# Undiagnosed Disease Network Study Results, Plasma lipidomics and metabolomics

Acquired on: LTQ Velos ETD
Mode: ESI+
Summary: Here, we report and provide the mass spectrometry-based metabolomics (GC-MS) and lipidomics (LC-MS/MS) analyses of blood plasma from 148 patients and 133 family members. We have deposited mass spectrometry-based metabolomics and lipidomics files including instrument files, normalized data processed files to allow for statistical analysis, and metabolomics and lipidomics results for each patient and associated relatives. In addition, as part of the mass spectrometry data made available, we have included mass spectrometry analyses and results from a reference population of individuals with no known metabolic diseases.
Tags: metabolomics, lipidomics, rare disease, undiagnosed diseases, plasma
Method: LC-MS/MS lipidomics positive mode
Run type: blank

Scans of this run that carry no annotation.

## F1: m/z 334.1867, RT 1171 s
- medium (5-30%): 97.0978, 101.1161, 109.1064, 111.0160, 113.0727, 115.1430, 123.1153, 127.1232, 139.0632, 141.1559, 157.1316, 167.1410, 169.2000, 171.1229, 204.1275, 274.2025, 276.2011, 289.2673, 299.1991
- large (>30%): 215.1663, 316.3152, 317.1443

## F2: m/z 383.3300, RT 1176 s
- small (<5%): 283.1782, 355.4226
- medium (5-30%): 123.0278, 137.0610, 157.1085, 163.1717, 209.0804, 225.2542, 237.1433, 239.1935, 243.2289, 247.2078, 251.1829, 253.0951, 267.0640, 295.1338, 323.2013, 325.2358, 327.1232, 337.2454, 347.2314
- large (>30%): 365.2609

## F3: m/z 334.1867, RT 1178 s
- medium (5-30%): 99.1280, 101.0402, 109.1163, 111.0648, 113.1553, 115.1500, 131.1502, 141.1599, 149.0603, 155.1514, 157.0518, 167.0782, 169.1857, 171.1082, 204.2592, 246.2934, 274.1932, 298.3534, 299.2999
- large (>30%): 215.0908, 316.1908, 317.1956

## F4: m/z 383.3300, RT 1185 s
- small (<5%): 123.1149, 137.0358, 157.0818, 163.1361, 183.0764, 209.1277, 211.1912, 225.2025, 239.0936, 247.2646, 251.1499, 267.1366, 281.1378, 309.1920, 325.2777, 337.2390, 347.2006
- medium (5-30%): 253.1325, 295.1627, 323.2313
- large (>30%): 365.2305, 383.3278

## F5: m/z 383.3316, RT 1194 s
- medium (5-30%): 123.0819, 137.0642, 157.1203, 163.1165, 223.1180, 225.0499, 239.2028, 247.2687, 251.0843, 253.1088, 271.2032, 283.0999, 295.1238, 309.2415, 323.2034, 325.1427, 337.1950, 339.1812, 347.2784, 355.2325, 366.2818
- large (>30%): 365.2408

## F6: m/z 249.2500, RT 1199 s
- medium (5-30%): 231.1864
- large (>30%): 132.1292

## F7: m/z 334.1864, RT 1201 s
- medium (5-30%): 99.1084, 101.1346, 113.0892, 115.1262, 123.1314, 141.1455, 149.1334, 157.0700, 167.0867, 169.1729, 171.1925, 183.1882, 187.1072, 203.1584, 204.1619, 249.1428, 276.0989, 298.2806
- large (>30%): 215.1089, 299.2191, 316.2103, 317.1444

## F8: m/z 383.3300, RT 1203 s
- medium (5-30%): 137.1022, 157.1571, 163.1746, 183.0183, 211.1119, 223.1662, 225.1637, 239.2893, 247.2793, 251.2372, 253.0987, 267.2248, 281.1316, 295.1813, 309.2727, 323.1660, 325.1949, 327.2264, 337.2859, 347.2227, 366.2679
- large (>30%): 365.2416

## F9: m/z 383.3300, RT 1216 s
- small (<5%): 213.2308
- medium (5-30%): 123.0330, 137.1697, 157.0941, 163.2141, 195.0398, 197.0695, 211.2111, 225.2197, 239.1315, 247.2529, 251.1885, 253.1086, 281.0827, 295.0997, 309.0904, 323.2303, 325.2207, 337.2512, 347.2399, 366.1518
- large (>30%): 365.2069

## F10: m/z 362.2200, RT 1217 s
- medium (5-30%): 97.1340, 99.0068, 101.0569, 113.0636, 115.0802, 123.0568, 132.1511, 133.1471, 157.1496, 230.2816, 243.1619, 260.1429, 285.0999, 299.2021, 302.1416, 304.2878, 317.2506, 320.2675, 327.0919, 343.3938
- large (>30%): 344.3063, 345.1690

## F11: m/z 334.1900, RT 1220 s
- medium (5-30%): 99.0972, 109.1009, 113.0835, 115.0955, 123.1011, 127.0307, 131.0257, 149.0860, 151.0415, 157.1194, 167.1170, 169.1277, 171.1201, 257.1463, 274.2536, 276.1635, 292.3076, 299.2113
- large (>30%): 101.0696, 215.1434, 316.1650, 317.0844

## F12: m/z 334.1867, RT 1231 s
- medium (5-30%): 97.0902, 99.1056, 101.0690, 109.1338, 115.1305, 123.1599, 131.1692, 157.1655, 167.1957, 171.1513, 202.2398, 204.2042, 257.1480, 259.1321, 274.3381, 276.2194, 298.2952
- large (>30%): 169.1557, 215.1107, 299.1735, 316.2827, 317.2702

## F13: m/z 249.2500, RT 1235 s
- medium (5-30%): 118.1339, 231.1646
- large (>30%): 132.1359

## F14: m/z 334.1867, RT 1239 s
- medium (5-30%): 97.1256, 109.0782, 111.0828, 113.1161, 115.1476, 123.1416, 124.8956, 149.1301, 155.1638, 167.1257, 169.0979, 187.1666, 204.1865, 290.1435
- large (>30%): 101.0478, 157.1408, 171.1597, 215.2224, 274.2683, 299.2111, 316.1350, 317.1924

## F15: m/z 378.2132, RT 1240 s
- medium (5-30%): 97.0711, 101.1386, 111.1385, 113.1185, 115.1572, 123.0987, 137.1514, 141.0443, 155.1086, 195.2044, 196.1824, 248.2204, 315.3046, 318.2648, 332.1718, 336.2453, 342.0449, 343.2535, 359.2586
- large (>30%): 157.0585, 360.2488, 361.1844

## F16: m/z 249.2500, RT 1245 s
- medium (5-30%): 118.0843, 231.1802
- large (>30%): 132.1331

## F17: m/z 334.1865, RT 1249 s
- medium (5-30%): 97.0880, 101.0584, 109.0818, 111.0929, 113.0764, 115.1344, 123.0980, 143.1266, 149.1115, 151.1523, 157.0232, 167.1588, 169.0380, 171.1310, 202.2289, 271.2243, 274.1745, 298.2649, 299.2262
- large (>30%): 215.1940, 316.1629, 317.1585

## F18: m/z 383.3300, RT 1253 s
- medium (5-30%): 123.1283, 137.0749, 157.1117, 163.1254, 183.0907, 211.0520, 223.1106, 225.1256, 237.0387, 239.1966, 247.2442, 251.1306, 253.1025, 267.3314, 295.1326, 309.2848, 323.1700, 325.1991, 327.2152, 337.3317, 347.2197
- large (>30%): 365.2416

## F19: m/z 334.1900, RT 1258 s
- medium (5-30%): 101.0953, 123.1355, 131.1493, 141.1716, 149.1399, 155.1019, 157.1196, 167.1629, 169.1717, 171.1301, 204.1972, 213.1685, 215.1933, 227.2034, 271.0912, 274.1275, 288.3429, 290.2785, 292.3489, 299.1932
- large (>30%): 316.2434, 317.2583

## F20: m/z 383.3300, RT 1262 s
- small (<5%): 325.2097
- medium (5-30%): 123.0912, 137.1220, 157.1553, 163.1641, 183.1611, 209.0737, 237.2011, 239.2318, 247.2829, 251.1529, 253.0824, 267.0804, 281.1907, 295.1123, 309.1498, 323.1452, 337.3040, 347.2913, 366.0211
- large (>30%): 327.0729, 365.2112

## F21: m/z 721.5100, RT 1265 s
- medium (5-30%): 361.3114, 463.4095, 475.3073, 477.3002, 478.3856, 533.3711, 633.5010, 636.0108, 647.4315, 660.8689, 663.4817, 677.2043, 686.3558, 694.7957, 702.7582
- large (>30%): 283.2408, 464.4261, 574.6096, 591.3846, 661.5659, 703.5312, 704.5440

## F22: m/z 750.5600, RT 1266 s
- medium (5-30%): 97.1061, 232.9446, 281.2347, 311.2933, 456.8984, 557.8783, 718.1344
- large (>30%): 255.2337, 283.2631, 750.5507

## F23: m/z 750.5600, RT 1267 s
- medium (5-30%): 493.3503, 507.4386, 620.4775, 629.3673, 634.5905, 653.1179, 661.6721, 662.5500, 664.5075, 687.6516, 689.6871, 690.5468, 692.4784, 706.5798, 714.7507, 715.5801, 723.0270, 723.9680
- large (>30%): 663.5717, 731.7191, 732.6967, 733.6268

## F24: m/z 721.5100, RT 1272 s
- medium (5-30%): 329.2617
- large (>30%): 97.1351, 106.9833, 153.0828, 255.2334, 257.3048, 283.2639, 284.2681, 290.0578, 329.2778, 340.0274, 356.3730, 430.8623, 455.3618, 464.3091, 552.5124, 649.7411

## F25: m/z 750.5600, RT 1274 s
- medium (5-30%): 311.2914, 475.7064, 479.3039, 493.3894, 606.5615, 620.2136, 629.2229, 636.4799, 662.4144, 665.3610, 688.6671, 689.5361, 691.5532, 714.1678, 715.3916, 731.6770
- large (>30%): 283.2548, 663.4995, 690.4576, 692.6768, 732.6204, 733.6172

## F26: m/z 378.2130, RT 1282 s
- medium (5-30%): 97.1264, 101.0434, 111.1466, 113.0900, 115.0511, 123.1223, 141.1062, 142.0934, 155.1164, 195.1192, 231.1768, 290.2213, 342.1287, 343.2295, 359.3998, 369.8372
- large (>30%): 99.0049, 157.1687, 248.0960, 318.0360, 360.2588, 361.1477

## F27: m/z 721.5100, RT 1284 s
- medium (5-30%): 96.8641, 142.1436, 169.0468, 195.1044, 255.1186, 255.2352, 267.1281, 323.1410, 386.1465, 463.3117, 470.5235, 684.3300
- large (>30%): 97.0647, 99.0441, 123.0798, 137.0582, 184.0737, 283.2638, 284.2661, 464.3074, 694.5911

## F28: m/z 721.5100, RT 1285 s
- small (<5%): 283.2546, 465.2634, 477.3137, 507.2589, 519.4270, 533.4009, 575.4780, 607.5226, 633.4908, 636.4838, 647.4395, 677.5750, 685.4835
- medium (5-30%): 574.4320, 591.3764, 661.3274, 663.2024, 694.7214, 702.7393, 703.5626, 704.4842
- large (>30%): 721.5180

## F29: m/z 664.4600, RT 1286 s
- small (<5%): 440.2077
- medium (5-30%): 495.2675, 551.3304, 607.3929, 664.4597
- large (>30%): 496.2709, 552.3336, 608.3964

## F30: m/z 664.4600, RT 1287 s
- small (<5%): 551.3278
- medium (5-30%): 552.3580, 607.6285
- large (>30%): 608.4205
